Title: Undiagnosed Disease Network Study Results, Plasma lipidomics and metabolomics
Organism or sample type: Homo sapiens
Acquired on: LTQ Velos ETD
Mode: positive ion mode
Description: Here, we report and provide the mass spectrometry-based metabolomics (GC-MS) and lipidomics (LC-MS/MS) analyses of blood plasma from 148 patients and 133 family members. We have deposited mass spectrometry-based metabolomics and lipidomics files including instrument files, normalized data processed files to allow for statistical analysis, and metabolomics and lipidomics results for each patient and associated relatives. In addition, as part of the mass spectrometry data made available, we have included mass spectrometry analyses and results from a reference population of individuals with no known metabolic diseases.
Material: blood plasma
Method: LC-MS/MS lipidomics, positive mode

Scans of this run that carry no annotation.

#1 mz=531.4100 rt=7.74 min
moz = [104.107,105.110,184.074,185.077,186.078,258.110,512.394,513.397,531.407]
relInt = [41,13,100,34,20,2,7,10,22]

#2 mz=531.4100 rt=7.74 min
moz = [184.076,185.067,186.066,512.443,513.420,514.120]
relInt = [24,9,3,100,45,2]

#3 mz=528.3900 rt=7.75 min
moz = [104.107,184.074,258.111,345.328,510.384,528.395]
relInt = [43,100,2,2,12,52]

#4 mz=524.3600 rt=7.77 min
moz = [184.092,185.099,186.173,504.421,505.466,506.401,507.037]
relInt = [37,13,6,4,79,100,3]

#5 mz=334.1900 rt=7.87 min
moz = [101.134,109.126,111.128,113.140,123.098,125.163,129.170,131.145,137.155,139.143,141.118,149.054,151.095,153.186,155.171,167.117,169.123,171.162,187.157,195.226,204.215,215.268,219.193,221.259,257.121,259.292,271.135,274.262,276.275,290.355,292.306,298.305,299.244,306.267,316.217,317.206]
relInt = [26,16,3,16,10,4,4,7,8,5,4,13,4,4,7,13,19,12,5,3,6,18,4,3,5,6,14,13,7,7,5,8,17,5,40,100]

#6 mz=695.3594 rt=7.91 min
moz = [247.228,251.173,263.183,295.081,309.048,343.029,393.103,411.291,421.400,433.487,435.309,447.454,451.308,463.303,478.677,493.322,507.423,565.233,591.936,609.313,621.540,623.025,624.943,635.149,637.489,638.562,648.482,656.743,659.797,660.552,663.681,665.377,677.400,678.377,686.655,691.977]
relInt = [4,4,3,3,5,3,4,3,3,3,3,3,3,4,8,4,4,11,4,3,5,3,4,7,10,4,3,9,3,3,6,3,10,3,100,4]

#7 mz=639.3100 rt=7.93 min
moz = [337.024,338.028,339.029,393.087,394.091,395.093,470.122,471.126,525.183,526.185,527.188,581.243,582.248,583.251,639.313]
relInt = [3,4,2,6,9,7,2,3,3,16,30,2,30,100,15]

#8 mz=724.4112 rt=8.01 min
moz = [296.203,337.203,405.394,437.185,467.302,480.543,535.403,550.504,566.245,574.937,576.331,577.572,579.498,593.362,594.457,609.617,623.339,635.448,637.688,638.342,661.615,662.544,663.373,664.451,665.361,671.571,675.484,679.994,689.424,690.491,692.492,696.542,705.841,706.544,707.574,713.358]
relInt = [17,14,15,20,15,16,14,15,17,15,15,19,14,35,40,16,20,18,21,26,23,26,24,42,41,22,26,21,15,29,17,14,19,100,66,14]

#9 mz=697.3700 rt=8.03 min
moz = [253.129,267.155,279.097,295.259,311.309,339.219,365.294,381.161,383.157,395.212,397.236,409.309,411.271,423.050,451.308,453.260,465.328,467.313,509.385,565.423,567.308,609.429,621.499,623.419,636.520,637.378,638.419,639.440,659.394,660.425,665.545,667.533,678.576,679.440,680.545,688.933]
relInt = [6,9,7,6,21,7,7,10,7,13,8,6,6,6,11,12,6,9,9,8,23,17,6,8,13,100,25,9,42,15,6,6,11,45,24,7]

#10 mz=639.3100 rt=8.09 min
moz = [337.025,338.027,339.029,393.087,394.091,395.093,526.185,527.188,582.248,583.251,639.315]
relInt = [3,2,2,4,8,7,15,29,21,100,15]

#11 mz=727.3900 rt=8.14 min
moz = [369.183,557.211,613.271,614.274,669.333,670.339,727.387]
relInt = [10,3,34,4,100,14,39]

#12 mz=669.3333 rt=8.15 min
moz = [181.027,189.032,227.048,245.095,283.111,313.121,314.125,339.174,353.189,369.184,370.188,383.200,501.146,557.209,558.211,613.272,614.276,669.334]
relInt = [22,4,4,9,13,33,2,3,3,100,8,4,4,52,6,80,10,32]

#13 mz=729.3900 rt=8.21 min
moz = [96.100,101.060,237.284,288.125,370.186,398.908,584.490,614.272,615.276,647.823,670.336,671.340,729.392]
relInt = [3,3,3,4,6,4,4,18,30,4,40,100,27]

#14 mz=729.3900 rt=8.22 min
moz = [669.456,670.457,671.455]
relInt = [7,70,100]

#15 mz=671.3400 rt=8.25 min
moz = [181.027,182.030,189.032,227.048,245.095,246.098,283.111,284.114,313.121,314.124,315.127,340.176,369.184,370.187,371.190,384.203,502.148,557.209,558.211,559.214,613.269,614.274,615.278,671.340]
relInt = [24,5,4,4,7,4,10,8,25,22,5,2,61,84,24,3,3,14,53,26,12,100,58,31]

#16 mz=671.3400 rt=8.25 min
moz = [369.223,370.213,558.259,559.259,613.678,614.416,615.255]
relInt = [4,5,6,2,21,100,35]

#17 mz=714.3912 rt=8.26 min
moz = [181.027,184.074,245.094,283.110,313.121,369.184,557.208,613.271,669.333]
relInt = [4,5,2,4,9,51,27,96,100]

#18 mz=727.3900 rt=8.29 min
moz = [95.036,142.905,174.799,184.832,185.069,243.143,358.084,369.183,446.219,462.107,478.205,506.334,557.209,575.416,613.271,669.333,689.504,727.385]
relInt = [2,2,2,2,2,2,3,8,3,2,3,3,4,2,34,100,3,40]

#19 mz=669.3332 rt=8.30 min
moz = [181.027,189.032,227.048,245.094,283.110,313.121,339.173,353.189,369.184,383.199,501.145,557.208,613.271,669.333]
relInt = [21,3,4,8,12,33,2,3,100,3,4,52,82,35]

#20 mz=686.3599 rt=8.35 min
moz = [184.015,255.121,343.262,365.247,429.271,430.189,431.140,459.336,555.293,556.337,571.513,623.058,625.346,626.256,627.408,628.395,641.538,651.392,667.466,668.827,669.476]
relInt = [5,2,3,2,2,2,6,3,2,5,2,3,2,3,10,3,2,11,4,24,100]

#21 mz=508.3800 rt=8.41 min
moz = [104.142,123.134,124.986,181.106,184.133,199.040,251.069,263.157,291.254,335.315,377.350,378.346,393.357,407.391,408.341,419.446,420.406,431.247,445.324,446.535,447.489,448.299,449.330,450.313,457.290,461.467,462.466,463.380,464.378,471.449,472.440,473.309,489.449,490.388,491.220,499.126]
relInt = [100,4,3,3,13,3,3,3,3,3,3,4,5,4,4,3,4,9,5,3,5,8,15,4,2,2,4,4,3,6,4,6,23,51,16,5]

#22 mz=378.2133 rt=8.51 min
moz = [97.072,99.109,109.138,111.087,113.110,123.114,125.079,127.092,133.155,136.982,139.115,141.047,151.118,155.142,157.058,159.094,177.206,195.140,196.232,215.094,248.251,265.192,280.188,290.279,306.176,315.312,316.322,318.245,319.262,320.277,327.102,332.314,343.276,359.395,360.325,361.239]
relInt = [51,61,11,24,45,26,8,8,12,14,8,28,8,7,45,7,7,35,11,8,29,8,7,8,8,20,13,31,52,13,22,8,38,31,97,100]

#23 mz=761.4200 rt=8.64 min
moz = [631.329,701.598,702.457,703.435,743.478,744.568]
relInt = [4,12,56,100,22,9]

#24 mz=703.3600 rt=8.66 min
moz = [184.074,189.032,190.033,239.912,241.064,242.067,245.094,246.097,247.100,301.156,372.200,401.210,402.213,403.216,703.364]
relInt = [12,7,3,2,18,8,31,16,4,3,5,64,100,47,11]

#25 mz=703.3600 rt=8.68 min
moz = [189.005,241.114,245.072,246.031,371.193,372.179,401.208,402.198,403.161,573.406,643.481,645.342,646.362,647.337,684.507,685.512,686.533]
relInt = [3,3,4,2,3,3,69,100,35,3,4,2,7,5,2,12,4]

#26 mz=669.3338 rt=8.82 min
moz = [181.027,189.032,227.048,245.095,283.111,313.121,339.173,353.189,369.184,383.199,501.146,557.208,613.271,669.334]
relInt = [19,3,3,8,13,33,3,2,100,4,4,55,93,42]

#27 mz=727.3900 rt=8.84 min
moz = [184.124,223.064,239.212,283.218,295.306,365.223,367.241,395.207,407.366,409.174,425.308,439.284,441.101,453.255,467.262,483.313,495.305,511.450,523.202,539.470,557.277,595.474,597.456,606.456,611.257,637.317,639.323,651.513,653.316,655.345,666.967,667.663,669.461,691.437,709.519,710.476]
relInt = [27,16,16,23,23,17,18,15,22,21,26,18,32,15,16,34,17,15,23,28,22,19,52,18,24,17,37,20,29,16,42,30,100,22,64,36]

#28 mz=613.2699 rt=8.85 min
moz = [175.016,181.027,189.032,227.048,239.048,241.063,245.095,257.058,283.111,297.126,313.121,327.137,369.184,383.200,501.145,557.209,613.271]
relInt = [2,8,6,7,2,2,9,3,13,3,100,3,27,2,8,67,25]

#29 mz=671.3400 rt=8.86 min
moz = [181.027,182.030,189.032,227.048,245.095,246.098,283.111,284.114,313.121,314.124,315.127,340.177,354.191,369.184,370.187,371.190,384.203,502.148,557.209,558.211,559.214,613.270,614.274,615.278,671.339]
relInt = [22,5,3,3,7,4,10,8,24,21,5,2,2,59,84,22,3,3,14,53,23,12,100,48,28]

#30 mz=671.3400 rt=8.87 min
moz = [369.216,370.233,558.287,559.275,613.686,614.429,615.274]
relInt = [4,5,6,2,22,100,38]

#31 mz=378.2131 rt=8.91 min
moz = [85.073,95.086,97.081,99.064,101.141,109.104,111.150,113.105,115.006,123.109,125.043,127.106,133.020,137.143,141.150,142.151,153.043,155.112,157.144,159.144,177.138,195.092,196.233,243.230,248.142,290.123,315.221,317.264,318.163,319.274,332.330,342.270,343.157,359.398,360.232,361.166]
relInt = [9,13,36,47,19,11,17,27,34,20,16,6,7,8,11,7,7,13,58,9,9,16,6,7,30,13,7,6,23,6,8,10,20,23,79,100]

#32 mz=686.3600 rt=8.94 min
moz = [299.334,429.083,431.129,459.329,556.361,581.500,625.643,626.684,627.719,628.426,651.392,668.555,669.516]
relInt = [2,2,4,4,3,3,2,2,3,2,7,10,100]

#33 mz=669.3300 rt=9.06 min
moz = [104.107,123.042,181.026,181.084,184.074,195.042,283.112,283.264,295.152,311.295,312.300,313.121,353.191,369.184,524.372,557.208,613.270,669.331]
relInt = [4,4,4,2,4,23,3,12,2,12,2,7,2,42,13,38,100,79]

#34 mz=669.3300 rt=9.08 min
moz = [283.308,311.313,369.261,524.444,539.413,547.494,557.321,581.429,609.431,611.498,613.360,650.797,651.541]
relInt = [5,7,6,27,4,2,6,2,4,2,100,2,3]

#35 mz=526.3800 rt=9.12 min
moz = [184.063,185.047,186.046,507.391,508.382]
relInt = [26,9,3,100,52]

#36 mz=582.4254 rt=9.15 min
moz = [283.260,283.981,523.458,524.369,547.409,564.421,565.410]
relInt = [11,2,2,100,2,6,49]

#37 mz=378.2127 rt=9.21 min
moz = [95.127,97.083,99.092,101.065,109.053,111.122,113.057,115.021,123.069,137.142,141.123,142.088,157.028,158.156,159.130,164.205,171.129,190.884,195.053,196.190,231.168,248.223,289.321,290.333,311.245,318.231,319.270,320.195,321.347,336.320,342.274,343.210,359.312,360.288,361.149,378.218]
relInt = [20,41,54,22,9,18,23,33,46,7,25,14,45,7,12,7,7,7,24,9,12,37,7,11,8,29,12,11,7,10,14,21,30,96,100,83]

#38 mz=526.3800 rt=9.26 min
moz = [184.086,185.094,186.064,506.480,507.427,508.420,509.490]
relInt = [26,10,4,5,56,100,7]

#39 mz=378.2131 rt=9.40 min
moz = [95.100,99.028,101.083,111.152,113.150,115.115,123.121,137.181,139.121,141.149,142.145,151.175,157.105,159.100,165.188,195.201,215.162,231.224,248.240,263.137,273.981,289.202,315.314,316.369,318.273,319.301,320.340,321.288,327.308,332.271,333.325,342.309,343.269,359.364,360.312,361.214]
relInt = [14,47,21,36,21,29,26,9,12,27,8,11,31,10,7,9,10,6,14,7,8,15,11,10,29,8,10,6,6,11,8,16,27,28,100,71]

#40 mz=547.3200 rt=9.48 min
moz = [283.115,285.326,291.171,303.205,325.195,333.066,343.386,353.194,361.359,389.232,403.381,405.338,415.404,417.202,419.306,429.026,433.396,443.338,447.322,459.342,470.464,473.445,483.519,485.484,487.317,488.338,489.306,501.462,502.377,503.462,511.415,512.347,515.421,528.527,529.477,530.502]
relInt = [4,3,4,4,3,4,5,3,4,5,5,5,6,17,4,4,4,5,6,12,3,4,3,6,45,12,9,6,3,10,14,11,5,23,100,40]
